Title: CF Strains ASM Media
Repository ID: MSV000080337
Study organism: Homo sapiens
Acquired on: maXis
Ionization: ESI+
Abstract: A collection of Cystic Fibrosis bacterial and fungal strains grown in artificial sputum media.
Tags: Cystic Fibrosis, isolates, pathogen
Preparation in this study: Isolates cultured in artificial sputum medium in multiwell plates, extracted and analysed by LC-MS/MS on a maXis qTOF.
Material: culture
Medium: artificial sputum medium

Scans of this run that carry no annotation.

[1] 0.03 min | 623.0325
mass:
623.0306; 540.0056; 558.0167; 477.9909; 475.9953; 393.9680; 413.9784; 455.9899; 541.0129; 331.9571; 415.9721; 351.9648; 457.9758; 290.9330; 414.9948; 538.0084; 326.6779; 267.9415; 560.0290; 479.0028; 476.9941; 414.9667; 103.0058; 543.0644; 609.6236; 188.0492; 334.9376; 211.9683
rel. int.:
100; 96; 49; 31; 29; 26; 22; 20; 20; 16; 12; 11; 11; 9; 9; 9; 8; 8; 8; 8; 8; 8; 8; 8; 8; 7; 7; 7

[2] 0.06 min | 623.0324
mass:
540.0106; 623.0335; 477.9904; 475.9929; 393.9702; 558.0158; 455.9870; 395.9702; 292.9297; 269.9403; 351.9661; 415.9777; 541.0076; 291.9392; 413.9768; 329.9621; 416.9530; 331.9583; 457.9855; 560.0190; 270.9742; 353.9481; 267.9526; 287.9485; 478.9711; 57.0869; 207.9845; 373.9645
rel. int.:
100; 85; 50; 27; 21; 20; 20; 16; 15; 14; 14; 14; 12; 12; 11; 11; 10; 10; 10; 10; 10; 9; 9; 9; 9; 8; 8; 7

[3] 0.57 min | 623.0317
mass:
540.0046; 623.0334; 558.0162; 475.9969; 415.9785; 477.9918; 289.9448; 541.0105; 331.9535; 455.9814; 393.9717; 274.9296; 290.0110; 394.9709; 413.9789; 559.0172; 395.9763; 291.9675; 330.9979; 476.9873; 262.9937; 269.9442; 498.9832; 290.0583; 287.9530; 101.9913; 332.9407; 621.2173
rel. int.:
100; 99; 46; 43; 36; 36; 35; 35; 29; 26; 21; 17; 16; 16; 15; 14; 12; 11; 11; 11; 11; 11; 11; 11; 11; 10; 10; 10

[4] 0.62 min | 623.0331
mass:
623.0320; 540.0110; 558.0182; 393.9714; 477.9918; 415.9779; 455.9893; 475.9915; 269.9576; 433.9986; 349.9628; 413.9719; 457.9796; 329.9599; 331.9606; 291.9371; 539.6647; 541.0214; 539.5862; 112.0552; 287.9454; 104.8662; 185.9521; 303.8004; 426.9100; 290.9973; 351.9705; 310.9938
rel. int.:
100; 70; 31; 30; 29; 21; 17; 16; 15; 15; 14; 13; 13; 12; 11; 10; 10; 10; 9; 9; 8; 8; 8; 8; 8; 8; 8; 8

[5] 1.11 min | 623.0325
mass:
623.0305; 540.0070; 558.0125; 477.9867; 475.9982; 455.9917; 541.0103; 353.9581; 413.9747; 391.9731; 267.9460; 351.9650; 415.9716; 393.9732; 414.0054; 602.0168; 411.9825; 331.9549; 494.0316; 243.9407; 329.0677; 309.9549; 457.9795; 270.9415; 496.0617; 586.1862; 313.9595; 291.9459
rel. int.:
100; 90; 47; 36; 35; 28; 22; 21; 18; 16; 16; 15; 15; 15; 14; 14; 13; 12; 12; 11; 10; 10; 10; 9; 9; 9; 9; 9

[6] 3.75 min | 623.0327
mass:
623.0321; 540.0070; 475.9915; 455.9850; 477.9881; 558.0214; 541.0098; 413.9742; 353.9616; 559.0243; 415.9714; 411.9857; 332.9394; 245.9426; 227.9836; 244.9616; 355.0732; 504.6168; 331.9555; 225.9920; 370.9582; 448.9727; 619.5186; 123.9945; 274.9406; 317.0066; 510.9192; 293.1307
rel. int.:
100; 78; 52; 39; 37; 34; 21; 17; 14; 14; 13; 12; 11; 10; 10; 10; 10; 10; 10; 9; 9; 9; 9; 9; 9; 9; 9; 9

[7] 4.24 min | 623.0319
mass:
623.0337; 540.0055; 558.0185; 477.9915; 541.0031; 475.9955; 351.9658; 413.9739; 393.9752; 331.9541; 455.9868; 329.9570; 290.9339; 330.9393; 291.9343; 288.9344; 352.9378; 245.9410; 333.9552; 559.0226; 334.9428; 586.2827; 417.1462; 395.9532; 288.0344; 121.0171; 350.0397; 494.0003
rel. int.:
100; 86; 50; 35; 27; 26; 25; 22; 19; 17; 17; 16; 15; 13; 13; 12; 12; 12; 11; 11; 11; 10; 9; 9; 9; 9; 9; 9

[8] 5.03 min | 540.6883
mass:
354.9487; 352.9505; 538.9175; 379.0356; 381.0307; 355.9453; 152.9964; 382.0329; 160.0524; 344.7413; 353.9506; 356.9349; 444.2381; 227.1619; 339.1833; 274.0358; 214.8051; 259.0693; 406.2400; 380.1685; 298.7594; 320.2141; 418.2144; 461.9325; 463.0397; 354.1612; 202.9638; 208.9603
rel. int.:
100; 80; 57; 34; 28; 22; 16; 16; 15; 12; 11; 11; 11; 10; 10; 10; 10; 10; 10; 10; 10; 10; 9; 9; 9; 9; 9; 9

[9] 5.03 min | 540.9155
mass:
354.9468; 381.0327; 379.0347; 352.9495; 382.0335; 540.9154; 153.0019; 200.9554; 380.0378; 210.0688; 202.9557; 538.9166; 355.9508; 353.9520; 446.9247; 459.9529; 442.9294; 447.9331; 84.0808; 274.0286; 234.0688; 356.9449; 444.9270; 300.1287; 109.0125; 198.1530; 131.0009; 380.7701
rel. int.:
100; 67; 55; 52; 44; 43; 29; 29; 22; 20; 15; 14; 14; 13; 10; 9; 7; 7; 6; 6; 6; 6; 6; 6; 6; 6; 6; 6

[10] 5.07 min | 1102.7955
mass:
562.8978; 564.8959; 560.8998; 540.9150; 542.9151; 561.9245; 563.8892; 562.1268; 565.8995; 541.9124; 389.1203; 543.9156; 538.9099; 582.8829; 563.9783; 541.9878; 229.2552; 352.9468; 540.0115; 566.8569; 459.9485; 560.4856; 561.1164; 601.9308; 580.8950; 287.0873; 762.8940; 542.9997
rel. int.:
100; 47; 42; 36; 32; 29; 27; 15; 14; 14; 14; 14; 13; 12; 12; 12; 11; 11; 11; 11; 10; 10; 10; 10; 10; 10; 10; 9

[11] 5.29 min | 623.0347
mass:
623.0320; 540.0074; 475.9940; 477.9877; 413.9763; 559.0143; 415.9771; 457.9883; 331.9513; 351.9637; 558.0228; 455.9895; 541.0153; 99.9989; 290.9324; 334.8962; 373.9683; 539.8183; 245.9463; 168.0085; 355.7425; 274.9257; 333.9583; 416.9562; 138.1329; 179.0338; 204.9715; 249.8963
rel. int.:
100; 60; 28; 21; 18; 15; 14; 14; 13; 11; 10; 10; 9; 9; 9; 9; 9; 9; 8; 8; 8; 8; 7; 7; 7; 7; 7; 7

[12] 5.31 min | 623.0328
mass:
623.0309; 540.0073; 477.9900; 558.0256; 393.9727; 415.9773; 416.9628; 413.9805; 455.9924; 475.9985; 289.9471; 457.9837; 331.9549; 167.9985; 436.2679; 333.9494; 541.0175; 373.9698; 351.9604; 248.9885; 559.0219; 311.9459; 252.9343; 290.0453; 125.9913; 350.2183; 433.2878; 399.1399
rel. int.:
100; 97; 44; 39; 31; 28; 27; 21; 21; 21; 20; 19; 16; 14; 14; 14; 13; 13; 13; 13; 12; 12; 12; 12; 11; 11; 11; 11

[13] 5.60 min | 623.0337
mass:
623.0328; 540.0046; 621.4207; 393.9721; 559.0198; 455.9830; 541.0067; 558.0222; 331.9541; 291.9445; 130.0607; 187.0693; 351.9613; 409.1653; 457.9971; 345.1554; 329.0106; 426.1347; 168.0006; 208.9635; 413.9824; 155.0230; 365.2114; 380.6812; 411.8908; 483.0938; 165.9431; 289.9387
rel. int.:
100; 74; 55; 21; 20; 18; 17; 15; 15; 15; 14; 14; 14; 12; 12; 12; 12; 11; 11; 11; 11; 11; 11; 11; 11; 11; 10; 10

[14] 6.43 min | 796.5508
mass:
796.5495; 664.0817; 684.4378; 705.3517; 418.8826; 162.9963; 234.1757; 307.0181; 467.1350; 340.2578; 477.1992; 633.9518; 131.0011; 173.0783; 410.1529; 424.7288; 471.2946; 609.5219; 660.6233; 614.8386; 703.4418; 121.0874; 298.7053; 168.8547; 541.2188; 541.9127; 555.1578; 742.9866
rel. int.:
100; 26; 24; 22; 21; 21; 20; 20; 18; 18; 18; 18; 16; 15; 15; 15; 15; 15; 15; 15; 15; 14; 14; 14; 14; 14; 14; 13

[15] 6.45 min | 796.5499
mass:
796.5466; 184.0807; 714.0471; 129.1195; 307.2201; 426.0490; 208.1055; 611.2457; 655.5544; 493.7812; 160.1210; 276.1665; 459.1098; 473.8398; 594.3688; 629.0214; 215.0943; 596.1150; 675.3269; 431.1355; 595.0962; 403.2378; 434.1994; 291.1947; 734.3586; 708.0944; 375.1749; 438.1850
rel. int.:
100; 42; 41; 40; 36; 36; 35; 35; 35; 34; 30; 30; 30; 29; 29; 28; 27; 27; 27; 27; 27; 26; 26; 25; 25; 24; 22; 22

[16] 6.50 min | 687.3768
mass:
409.1899; 335.1540; 410.1902; 353.1613; 413.2644; 323.1632; 354.1626; 317.1404; 336.1665; 549.4899; 191.0982; 255.0633; 595.3301; 238.1434; 422.2163; 606.2835; 149.0256; 324.1634; 354.9250; 411.1967; 407.3348; 488.1863; 625.5649; 282.2744; 661.1790; 127.0249; 607.1378; 409.2628
rel. int.:
100; 34; 32; 17; 16; 15; 13; 12; 12; 9; 8; 8; 8; 8; 8; 8; 7; 7; 7; 7; 7; 7; 7; 7; 7; 7; 6; 6

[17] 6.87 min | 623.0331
mass:
540.0076; 623.0301; 331.9495; 558.0199; 477.9897; 475.9968; 289.9446; 352.9490; 455.9976; 541.0144; 351.9572; 353.9520; 93.0156; 80.9819; 332.0171; 319.9619; 232.9206; 492.8619; 371.9651; 393.9732; 373.9200; 99.0103; 167.0151; 268.9843; 559.0333; 185.9848; 494.0011; 290.9093
rel. int.:
100; 81; 38; 33; 33; 33; 16; 14; 14; 12; 12; 12; 11; 11; 11; 10; 10; 10; 10; 10; 9; 9; 9; 9; 9; 9; 9; 9

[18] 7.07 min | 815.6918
mass:
184.0746; 207.9990; 421.2270; 552.4997; 675.6102; 421.2693; 185.0816; 321.1435; 176.0669; 186.0836; 209.0841; 371.1499; 783.0660; 811.5281; 61.9381; 813.0975; 221.0573; 164.9279; 441.1352; 479.2676; 470.2284; 157.1364; 673.6633; 346.3380; 519.3246; 674.6078; 125.0010; 246.2671
rel. int.:
100; 20; 18; 17; 15; 12; 10; 10; 10; 9; 9; 9; 9; 9; 9; 9; 8; 8; 8; 8; 8; 8; 8; 8; 8; 8; 7; 7

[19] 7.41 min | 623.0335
mass:
623.0316; 540.0076; 477.9960; 558.0168; 415.9764; 541.0218; 540.0781; 457.9828; 475.9928; 478.9927; 455.9972; 242.2876; 413.9890; 351.9598; 331.9545; 292.9183; 283.0301; 197.1444; 352.9520; 248.9819; 208.9752; 226.2496; 99.9940; 156.0669; 392.8037; 602.1140; 245.9338; 542.0467
rel. int.:
100; 82; 31; 31; 25; 22; 21; 20; 19; 17; 16; 16; 15; 14; 14; 14; 13; 13; 12; 12; 12; 12; 11; 11; 11; 11; 11; 11

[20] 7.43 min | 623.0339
mass:
623.0367; 540.0084; 477.9928; 475.9928; 415.9709; 558.0211; 413.9809; 457.9789; 289.9407; 274.9354; 455.9975; 310.0555; 333.9530; 541.0002; 519.9958; 331.9440; 362.0993; 290.9307; 452.2141; 216.1391; 331.9665; 291.9427; 560.0297; 341.3070; 494.9919; 416.9844; 393.9675; 205.9772
rel. int.:
100; 67; 50; 42; 40; 36; 31; 22; 19; 17; 17; 15; 15; 15; 15; 14; 14; 13; 13; 13; 13; 13; 13; 12; 12; 12; 12; 12

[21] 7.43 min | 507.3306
mass:
507.3337; 124.1159; 140.0740; 262.1022; 131.0010; 358.7631; 121.0654; 179.0948; 381.1917; 155.0751; 171.0573; 367.3229; 247.0666; 315.6742; 460.2090; 164.9358; 285.8159; 461.2733; 150.0516; 505.3482; 100.0774; 341.3107; 298.8905; 151.9815
rel. int.:
100; 14; 12; 11; 11; 10; 10; 10; 10; 10; 10; 10; 9; 9; 9; 9; 8; 8; 8; 8; 7; 7; 6; 5

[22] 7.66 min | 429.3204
mass:
429.3205; 327.0719; 149.0134; 119.0851; 159.1085; 121.1111; 131.0805; 312.2782; 321.2394; 304.2302; 184.0714; 311.2989; 317.9345; 425.8264; 271.9896; 144.0829; 300.1389; 152.0842; 202.1237; 152.1405; 371.2071; 121.0652; 97.0069; 361.2329; 371.1496; 203.1055; 315.2182; 137.1321
rel. int.:
100; 13; 11; 11; 9; 9; 9; 8; 8; 8; 7; 7; 7; 7; 7; 7; 7; 7; 7; 7; 7; 6; 6; 6; 6; 6; 6; 6

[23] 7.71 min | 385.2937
mass:
385.2939; 202.0504; 349.9767; 131.0055; 302.1987; 329.2160; 264.2627; 129.0538; 116.1383; 296.2910; 146.0582; 233.0390; 367.1360; 214.9511; 383.3075; 326.9692; 345.2403; 271.2855; 208.1339; 324.3278; 328.0197; 191.0708; 336.2650; 271.0923
rel. int.:
100; 17; 13; 12; 12; 12; 11; 11; 11; 10; 10; 10; 10; 9; 9; 9; 9; 8; 8; 8; 8; 7; 7; 5

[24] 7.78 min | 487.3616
mass:
487.3614; 143.0850; 390.3017; 210.1145; 132.1022; 140.0340; 171.1171; 377.2526; 280.9402; 137.0718; 368.2339; 184.0798; 237.9933; 182.0920; 189.1113; 214.9308; 231.0829; 477.9415; 371.1616; 376.1685; 479.4507; 342.9026; 315.1940
rel. int.:
100; 10; 10; 8; 8; 8; 7; 7; 7; 7; 7; 6; 6; 5; 5; 5; 5; 5; 5; 5; 4; 4; 4

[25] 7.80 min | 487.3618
mass:
487.3607; 111.1061; 148.9844; 136.0774; 343.2154; 423.9828; 184.0662; 229.0837; 139.0782; 320.8337; 193.0902; 210.1116; 210.1519; 239.0954; 300.8800; 467.3921; 428.3162; 315.1973; 340.3196; 247.2414; 478.3281; 418.0808; 418.2108; 485.3401; 338.8653; 419.1870; 376.1914; 466.8765
rel. int.:
100; 15; 12; 9; 9; 9; 9; 9; 9; 9; 7; 7; 7; 7; 7; 7; 7; 7; 7; 7; 7; 7; 7; 6; 6; 6; 6; 5

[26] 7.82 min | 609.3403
mass:
609.3400; 301.1385; 426.1916; 124.0138; 177.1314; 104.1062; 578.2483; 414.2241; 607.3385; 151.0368; 227.1231; 327.3141; 155.1046; 307.2368; 346.0197; 131.0008; 333.2278; 468.3635; 249.0606; 316.2250; 130.0923; 265.9585; 323.1949; 184.0688; 561.2809; 607.3826; 262.1534; 305.2262
rel. int.:
100; 12; 11; 10; 10; 10; 10; 10; 9; 9; 9; 9; 9; 9; 9; 8; 8; 8; 8; 8; 7; 7; 7; 7; 7; 7; 7; 7

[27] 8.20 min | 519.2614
mass:
519.2601; 307.1137; 517.3557; 251.0517; 502.3961; 295.2245; 270.1669; 360.3649; 364.1883; 507.0584; 189.0074; 363.1627; 241.1933; 247.2103; 177.1342; 517.2568; 243.1328; 138.0580; 265.1619; 475.3029; 419.2361; 459.3349; 498.3541; 281.1635; 448.7374
rel. int.:
100; 17; 14; 12; 12; 11; 10; 9; 9; 9; 9; 9; 8; 8; 8; 7; 7; 7; 7; 7; 6; 6; 5; 4; 4

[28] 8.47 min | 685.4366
mass:
353.2699; 685.4345; 354.2751; 554.4168; 407.2224; 680.1848; 683.4056; 355.2718; 365.2033; 549.4832; 261.1115; 288.1525; 389.2495; 428.2583; 566.4733; 265.1940; 497.2980; 553.3469; 155.1070; 286.1247; 360.1873; 370.3651; 410.3533; 242.2840; 349.2145; 288.1930; 609.4091; 472.2477
rel. int.:
100; 96; 18; 15; 15; 14; 14; 14; 14; 13; 13; 13; 13; 13; 12; 12; 12; 12; 11; 11; 11; 11; 11; 11; 11; 10; 10; 10

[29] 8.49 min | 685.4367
mass:
685.4388; 682.4240; 353.2689; 681.4166; 154.1282; 593.3697; 313.3224; 178.0930; 682.4937; 683.4194; 354.2742; 587.4191; 549.4955; 231.9900; 238.1188; 167.0715; 181.0846; 312.3133; 641.3794; 109.1016; 184.0770; 219.1358; 395.2494; 589.7242; 631.6900; 257.1022; 115.1101; 124.0825
rel. int.:
100; 45; 31; 19; 12; 12; 12; 12; 12; 12; 12; 12; 12; 11; 11; 11; 11; 11; 11; 10; 10; 10; 10; 10; 10; 9; 9; 9

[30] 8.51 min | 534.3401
mass:
534.3392; 422.2153; 366.1592; 478.2817; 108.0989; 447.5039; 479.2823; 345.1291; 232.2505; 119.0830; 497.2510; 132.1043; 329.0894; 359.2522; 511.3461; 285.0933; 448.2780; 532.4086; 276.1393; 282.2832; 219.1770; 264.2366; 307.1845; 441.1892; 222.1098; 258.1839; 336.3485; 341.2587
rel. int.:
100; 29; 17; 11; 11; 10; 10; 9; 8; 8; 8; 7; 7; 7; 7; 7; 7; 6; 6; 6; 6; 6; 6; 6; 6; 6; 6; 6

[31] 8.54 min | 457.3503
mass:
457.3520; 141.0540; 438.3248; 171.0906; 195.0893; 139.1177; 306.9925; 185.1164; 125.0718; 298.0483; 114.0991; 339.3332; 118.1195; 163.1099; 343.2221; 275.1159; 384.2178; 131.0689; 295.2306; 378.2987; 401.2588; 409.3546; 156.0788; 427.0902; 311.1898; 337.1360; 353.2748; 455.4354
rel. int.:
100; 15; 14; 13; 13; 13; 12; 12; 12; 12; 11; 10; 10; 10; 10; 9; 9; 9; 8; 8; 8; 8; 8; 8; 8; 7; 7; 7

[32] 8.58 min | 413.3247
mass:
413.3268; 265.2751; 166.0737; 249.9808; 154.0543; 340.3354; 102.0578; 391.1542; 301.1456; 327.0876; 312.8935; 153.0562; 264.2724; 337.1623; 99.0440; 172.0622; 180.9003; 387.2209; 184.0754; 276.2618; 316.1722; 294.3166; 158.8780; 192.9936; 356.2259
rel. int.:
100; 29; 13; 12; 12; 12; 11; 11; 11; 10; 10; 9; 9; 9; 8; 8; 8; 7; 7; 7; 7; 7; 6; 6; 5

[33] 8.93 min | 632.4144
mass:
632.4147; 572.3946; 576.3848; 520.2882; 630.4283; 460.2621; 85.0478; 348.1410; 461.2792; 629.4054; 518.2834; 522.2899; 516.3438; 348.1939; 167.1102; 293.1173; 124.0515; 306.2030; 141.0543; 333.0974; 81.0714; 131.0328; 266.9646; 367.1512; 270.0884; 331.1448; 331.2135; 446.3234
rel. int.:
100; 27; 23; 22; 17; 15; 15; 14; 14; 13; 13; 13; 13; 12; 12; 12; 11; 10; 10; 10; 10; 10; 10; 10; 9; 9; 9; 9

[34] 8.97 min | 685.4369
mass:
685.4357; 609.4029; 300.2151; 435.2850; 423.2591; 107.0209; 549.4860; 496.3617; 591.5611; 430.2977; 629.4297; 628.3780; 264.3114; 203.0577; 177.0603; 192.1193; 336.1741; 291.1674; 123.1213; 233.1363; 374.2203; 184.0733; 393.2383; 495.3187; 683.2688; 264.2661; 318.2152; 418.1787
rel. int.:
100; 16; 15; 14; 14; 13; 13; 13; 12; 11; 11; 11; 11; 11; 10; 10; 10; 10; 10; 10; 10; 9; 9; 9; 9; 9; 9; 9

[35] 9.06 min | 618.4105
mass:
540.0059; 558.3935; 417.2627; 558.0237; 618.4183; 337.1331; 476.0078; 456.0032; 207.1142; 353.4213; 477.9887; 138.0556; 506.2932; 248.9887; 505.2979; 594.0096; 615.4156; 391.9763; 239.0985; 559.4697; 348.2176; 435.2681; 153.1206; 393.9821; 208.1396; 311.9589; 358.2510; 503.9700
rel. int.:
100; 43; 33; 31; 28; 27; 26; 25; 24; 23; 22; 21; 21; 20; 19; 19; 19; 18; 18; 18; 18; 18; 17; 17; 17; 17; 17; 17

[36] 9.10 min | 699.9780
mass:
184.0750; 186.1240; 605.5479; 563.5027; 233.1797; 117.0901; 334.1664; 699.9712; 175.1684; 113.1372; 561.4917; 291.2075; 670.9207; 265.2489; 155.1268; 175.1329; 337.1290; 577.5345; 563.5673; 120.9668; 157.1038; 361.1233; 313.2766; 352.1888; 109.9899; 521.3102; 681.4708; 232.1626
rel. int.:
100; 48; 33; 23; 23; 21; 21; 18; 15; 14; 13; 13; 13; 12; 12; 12; 12; 12; 12; 11; 11; 11; 11; 11; 10; 10; 10; 10

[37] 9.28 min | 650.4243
mass:
264.2702; 252.2725; 650.4296; 304.1528; 568.4201; 590.4119; 568.4903; 275.2019; 457.3044; 235.2531; 192.9795; 165.0172; 647.4818; 235.1678; 345.1770; 283.2769; 284.2849; 569.4261; 178.0452; 480.2860; 508.4059; 184.0741; 265.2731; 144.0637; 395.2018; 254.2764; 396.2748; 465.7385
rel. int.:
100; 59; 23; 20; 17; 15; 15; 14; 14; 14; 13; 13; 13; 13; 13; 13; 13; 12; 12; 12; 12; 12; 12; 11; 11; 11; 11; 11

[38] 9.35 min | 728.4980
mass:
184.0746; 233.1745; 685.4370; 117.0931; 589.5253; 175.1349; 302.2087; 591.5317; 215.1458; 186.1266; 590.5206; 686.4369; 687.4419; 605.5453; 728.5049; 629.5434; 191.1861; 685.5245; 89.0593; 108.8878; 177.1261; 325.1741; 726.4940; 610.1830; 205.0991; 342.1958; 675.2684; 325.0988
rel. int.:
100; 42; 36; 35; 32; 29; 27; 27; 27; 26; 21; 20; 19; 17; 17; 14; 13; 13; 12; 12; 12; 12; 12; 12; 11; 11; 11; 11

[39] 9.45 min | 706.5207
mass:
184.0756; 605.5513; 563.5058; 564.5076; 175.1350; 233.1726; 204.1495; 349.2556; 565.5159; 108.0832; 566.5325; 704.5712; 606.5540; 115.0783; 166.1299; 89.0593; 159.8717; 421.2693; 703.4308; 138.1046; 212.0899; 80.0491; 291.2158; 99.0835; 492.2664; 628.6141; 185.0789; 349.3373
rel. int.:
100; 33; 30; 23; 18; 17; 14; 12; 12; 10; 10; 10; 10; 9; 9; 9; 9; 9; 8; 8; 8; 8; 8; 8; 8; 8; 8; 8

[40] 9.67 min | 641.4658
mass:
280.1551; 298.1659; 262.1451; 477.3185; 478.3252; 234.1512; 299.1698; 216.1367; 207.1413; 281.1430; 410.2985; 639.4286; 244.1305; 340.1751; 189.1295; 586.4076; 639.4139; 264.2653; 280.2039; 253.1433; 260.1297; 534.3002; 584.3960; 278.1422; 477.3754; 235.1687; 255.2326; 337.2203
rel. int.:
100; 70; 49; 44; 44; 39; 32; 26; 25; 25; 24; 23; 21; 21; 17; 16; 16; 15; 15; 14; 14; 13; 13; 12; 12; 11; 10; 10

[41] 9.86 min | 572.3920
mass:
572.3936; 512.3732; 400.2491; 570.4440; 177.0852; 248.1287; 202.1267; 460.2673; 266.1850; 266.1352; 509.4412; 513.3708; 177.0531; 250.1342; 288.1214; 295.1895; 459.2809; 553.7654; 167.1072; 230.1205; 248.0866; 286.2991; 205.1273; 245.1480; 569.3952; 139.0755; 171.0750; 207.1014
rel. int.:
100; 41; 37; 33; 29; 26; 26; 20; 19; 17; 15; 15; 15; 15; 14; 14; 13; 13; 13; 13; 13; 13; 12; 12; 12; 12; 12; 12

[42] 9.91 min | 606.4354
mass:
276.1604; 322.1667; 434.2903; 258.1501; 336.1814; 606.4352; 217.1277; 190.1226; 364.1764; 435.2888; 235.1370; 448.3071; 382.1883; 338.2501; 259.1579; 294.1722; 304.1545; 603.4199; 604.6120; 178.0928; 383.1832; 337.1847; 417.2390; 177.0888; 205.1758; 214.1150; 359.2178; 495.3173
rel. int.:
100; 48; 47; 41; 37; 34; 26; 24; 24; 24; 19; 19; 14; 14; 14; 13; 13; 13; 13; 13; 13; 12; 11; 11; 11; 11; 11; 11

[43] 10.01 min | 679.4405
mass:
679.4399; 239.0953; 677.4092; 237.0788; 477.3140; 281.1415; 257.0991; 316.1614; 618.5544; 163.1457; 528.3967; 553.4438; 675.6070; 358.2056; 109.0995; 579.4584; 663.4441; 593.3456; 282.2985; 367.2141; 171.0738; 350.2815; 569.3251; 204.1495; 341.3286; 394.3489; 195.1035; 465.3270
rel. int.:
100; 45; 35; 19; 19; 17; 17; 16; 15; 15; 15; 15; 15; 14; 14; 14; 14; 14; 14; 14; 13; 13; 13; 13; 13; 13; 12; 12

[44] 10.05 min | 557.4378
mass:
557.4393; 555.4327; 541.3149; 456.4848; 457.2727; 89.0575; 417.2317; 266.1564; 311.2903; 319.1091; 223.1503; 368.3252; 495.3497; 555.4144; 205.1078; 288.1898; 365.3441; 412.8176; 362.2351; 457.3048; 555.2927; 165.1169; 554.5650; 513.3758; 287.1749; 548.9543; 448.3541; 327.2028
rel. int.:
100; 7; 6; 6; 6; 5; 5; 5; 5; 5; 5; 5; 5; 5; 5; 5; 5; 4; 4; 4; 4; 4; 4; 4; 3; 3; 3; 3

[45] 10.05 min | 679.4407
mass:
679.4396; 677.4274; 239.0964; 264.2712; 221.0859; 109.1016; 619.3927; 537.4904; 193.0861; 551.3136; 237.0788; 245.1485; 211.0953; 179.1080; 237.1114; 275.1363; 117.0936; 293.3011; 504.2779; 521.3062; 539.8591; 478.3325; 314.2099; 191.0708; 209.0841; 240.0986; 255.0901; 122.9690
rel. int.:
100; 47; 44; 35; 26; 24; 23; 21; 21; 18; 17; 16; 16; 16; 15; 15; 15; 15; 15; 15; 14; 14; 13; 13; 13; 13; 13; 13

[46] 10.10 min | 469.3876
mass:
469.3883; 467.3773; 466.3353; 135.1167; 233.8194; 347.3486; 389.3045; 460.9123; 461.5569; 335.2522; 386.8453; 390.3995; 467.4113; 317.1731; 224.1044; 330.2229; 425.2976; 271.2428; 392.8109; 331.2641; 339.2458; 455.4277; 356.8788; 361.7093; 424.6665; 66.9789; 322.2523; 394.7398
rel. int.:
100; 3; 2; 2; 2; 2; 2; 2; 2; 2; 2; 2; 2; 2; 2; 2; 1; 1; 1; 1; 1; 1; 1; 1; 1; 1; 1; 1

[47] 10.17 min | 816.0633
mass:
184.0746; 796.6654; 634.6162; 616.6057; 233.1760; 798.6759; 215.1482; 617.6138; 185.0816; 816.0649; 175.1319; 797.6722; 813.7013; 813.5798; 675.6215; 636.6299; 459.8419; 265.2694; 204.2064; 244.1597; 812.5623; 184.1174; 719.6076; 295.1868; 316.2075; 189.0784; 274.2016; 273.1861
rel. int.:
100; 52; 50; 34; 28; 22; 21; 20; 18; 18; 17; 16; 14; 14; 14; 13; 13; 12; 12; 12; 12; 12; 11; 11; 11; 10; 10; 10

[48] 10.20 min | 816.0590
mass:
184.0737; 634.6194; 796.6730; 797.6665; 186.1220; 635.6204; 175.1355; 176.1422; 617.6079; 273.1844; 816.0530; 409.2388; 447.2885; 264.2704; 117.0901; 233.1744; 813.5684; 302.2133; 302.2607; 411.2882; 812.5459; 196.8651; 604.6076; 215.1471; 421.2652; 675.6357; 616.5994; 63.9108
rel. int.:
100; 58; 49; 45; 39; 35; 31; 23; 22; 21; 20; 19; 19; 17; 17; 16; 16; 14; 14; 13; 13; 13; 13; 13; 13; 13; 12; 12

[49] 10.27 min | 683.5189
mass:
308.1523; 309.1567; 290.1400; 306.1324; 234.1547; 291.1476; 289.1324; 244.1310; 514.3140; 216.1426; 628.4453; 235.2537; 323.1741; 183.0591; 444.9182; 520.3688; 361.3130; 326.1599; 177.1142; 260.1685; 606.4190; 217.1398; 557.6475; 576.4105; 512.3591; 514.2732; 221.1477; 251.1407
rel. int.:
100; 18; 17; 17; 13; 13; 13; 12; 12; 12; 12; 11; 11; 11; 10; 10; 9; 9; 9; 9; 9; 8; 8; 8; 8; 8; 8; 8

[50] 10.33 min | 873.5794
mass:
873.5886; 814.5646; 184.0760; 870.7571; 813.5625; 565.5478; 200.1283; 268.0055; 506.5536; 596.4016; 673.4996; 508.1028; 810.3467; 356.0615; 364.3311; 688.4807; 869.5829; 101.0643; 535.8171; 638.5449; 708.4966; 870.5062; 208.1027; 239.1082; 527.3201; 589.5087; 661.3849; 743.1710
rel. int.:
100; 28; 24; 22; 19; 17; 17; 16; 15; 15; 15; 14; 14; 13; 13; 13; 13; 13; 13; 13; 13; 13; 12; 12; 12; 12; 12; 12

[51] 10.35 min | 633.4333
mass:
633.4365; 264.2723; 521.3066; 262.2469; 411.2010; 223.0630; 393.1950; 157.1227; 523.3290; 97.0794; 203.1369; 253.1906; 265.2702; 412.2138; 195.0701; 425.5152; 151.0931; 169.0870; 631.3995; 460.3196; 623.6775; 87.0448; 133.0865; 394.2427; 357.1495; 459.3027; 473.2595; 475.3124
rel. int.:
100; 34; 24; 21; 21; 20; 18; 18; 15; 15; 15; 14; 14; 14; 13; 13; 13; 13; 12; 12; 12; 12; 12; 12; 11; 11; 11; 11
